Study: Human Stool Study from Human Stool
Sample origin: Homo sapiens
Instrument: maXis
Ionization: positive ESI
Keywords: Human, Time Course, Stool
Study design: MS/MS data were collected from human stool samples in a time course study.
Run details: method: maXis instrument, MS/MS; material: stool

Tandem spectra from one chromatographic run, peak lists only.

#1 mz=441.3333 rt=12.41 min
141.993 21
158.036 47
160.044 26
162.986 26
178.996 21
199.001 22
203.180 24
207.180 30
315.170 24
441.330 100

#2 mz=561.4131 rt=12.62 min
167.144 18
223.243 16
265.253 28
309.211 18
328.976 18
337.235 19
559.271 38
559.343 17
559.393 27
561.409 100

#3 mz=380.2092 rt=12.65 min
131.001 35
153.021 37
170.997 79
174.990 60
181.051 39
184.985 35
185.010 100
189.007 60
199.003 56
199.025 59

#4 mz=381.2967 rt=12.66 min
153.022 47
170.996 100
172.989 44
174.989 69
184.987 50
185.011 80
187.007 47
189.005 68
191.000 47
199.026 61

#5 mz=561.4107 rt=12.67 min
153.126 35
247.241 42
265.251 61
311.220 33
337.235 35
339.246 59
403.088 40
559.271 74
559.393 38
561.410 100

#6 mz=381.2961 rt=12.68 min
131.000 44
142.998 45
167.036 46
170.994 70
174.990 77
184.988 34
185.010 100
187.006 38
189.005 80
199.026 57

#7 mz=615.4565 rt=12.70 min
121.068 12
137.060 11
299.137 15
335.215 13
354.191 11
401.182 11
595.429 13
612.415 12
613.439 100
615.455 69

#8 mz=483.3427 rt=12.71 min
186.066 33
227.104 45
259.976 22
274.954 26
288.974 24
319.262 34
320.258 25
335.005 28
481.369 54
483.340 100

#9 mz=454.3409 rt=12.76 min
125.095 9
165.087 13
169.029 12
172.050 25
209.105 8
212.071 8
213.086 11
283.184 8
305.280 23
454.340 100

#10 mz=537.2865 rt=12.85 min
310.979 8
312.162 11
435.219 7
436.259 9
476.249 8
509.252 9
509.289 10
510.292 13
535.271 23
537.286 100

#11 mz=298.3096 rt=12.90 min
102.093 14
109.102 10
114.967 10
115.967 11
186.118 11
233.899 23
257.254 10
271.008 11
275.272 10
298.307 100

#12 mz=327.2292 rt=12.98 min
115.967 24
210.876 16
215.890 32
220.865 27
233.903 25
235.897 24
240.876 24
243.889 22
325.214 27
327.228 100

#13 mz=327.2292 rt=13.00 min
199.040 23
228.896 36
233.901 25
235.898 20
238.887 28
242.885 21
243.885 27
261.882 28
263.891 33
327.229 100

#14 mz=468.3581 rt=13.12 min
170.995 11
181.058 11
186.066 25
189.097 11
255.107 13
305.279 11
339.183 12
341.278 11
419.287 12
468.355 100

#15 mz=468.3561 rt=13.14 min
119.104 16
140.989 17
175.150 18
186.065 32
187.039 21
195.061 17
262.843 16
303.243 17
305.281 19
468.359 100

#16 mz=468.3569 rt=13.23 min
155.020 13
160.076 25
165.093 17
176.007 20
186.063 34
187.040 40
305.280 21
343.191 19
429.170 15
468.354 100

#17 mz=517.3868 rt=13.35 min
160.099 7
195.075 6
237.114 5
321.196 5
322.808 6
351.255 6
381.166 6
515.357 7
515.409 9
517.384 100

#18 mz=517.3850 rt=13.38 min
158.919 8
187.159 7
310.233 8
327.068 9
347.183 7
433.235 7
478.301 7
515.404 8
515.445 7
517.385 100

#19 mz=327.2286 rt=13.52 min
165.112 14
192.877 22
215.889 29
230.875 16
233.901 27
234.898 14
256.257 15
325.208 21
325.321 19
327.226 100

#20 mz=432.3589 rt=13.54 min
109.101 9
151.075 44
152.083 15
164.083 40
165.089 9
189.091 20
191.107 100
192.111 42
203.104 8
231.135 11

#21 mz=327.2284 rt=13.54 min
157.103 9
215.889 11
220.870 9
233.899 8
239.880 11
246.885 13
284.289 9
285.286 9
325.208 12
327.231 100

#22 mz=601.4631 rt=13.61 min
165.093 12
196.112 11
265.254 10
284.176 10
309.341 11
337.281 10
343.037 11
457.340 11
536.411 11
601.465 100

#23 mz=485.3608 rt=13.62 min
124.967 8
134.979 8
138.065 8
146.101 10
179.111 8
223.119 8
255.069 10
271.110 10
483.343 20
485.357 100

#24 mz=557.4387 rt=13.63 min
109.100 6
164.116 6
169.171 6
231.207 7
245.074 6
254.092 6
284.755 6
515.746 6
555.379 11
557.441 100

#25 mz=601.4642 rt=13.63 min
107.093 8
145.072 8
161.138 9
217.888 8
282.820 8
285.810 9
301.218 8
522.485 9
599.238 8
601.463 100

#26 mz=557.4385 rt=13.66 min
121.104 7
157.984 7
165.085 17
166.090 7
166.998 6
191.150 7
253.016 8
385.306 6
470.547 7
557.437 100

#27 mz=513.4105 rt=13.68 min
128.079 4
143.020 4
257.168 4
283.257 5
364.255 4
373.244 4
415.490 4
470.073 4
471.380 4
513.411 100

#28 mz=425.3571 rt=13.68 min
116.976 6
121.099 9
135.119 6
158.986 9
167.152 7
168.997 6
173.010 7
174.992 8
197.067 6
425.361 100

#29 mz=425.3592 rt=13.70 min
147.025 4
153.021 3
156.981 4
174.990 5
190.017 4
213.035 6
232.178 4
241.193 4
291.133 4
425.358 100

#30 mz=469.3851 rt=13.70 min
233.045 3
233.121 3
347.991 4
351.292 3
396.368 3
429.186 3
466.528 4
467.336 4
467.549 5
469.385 100
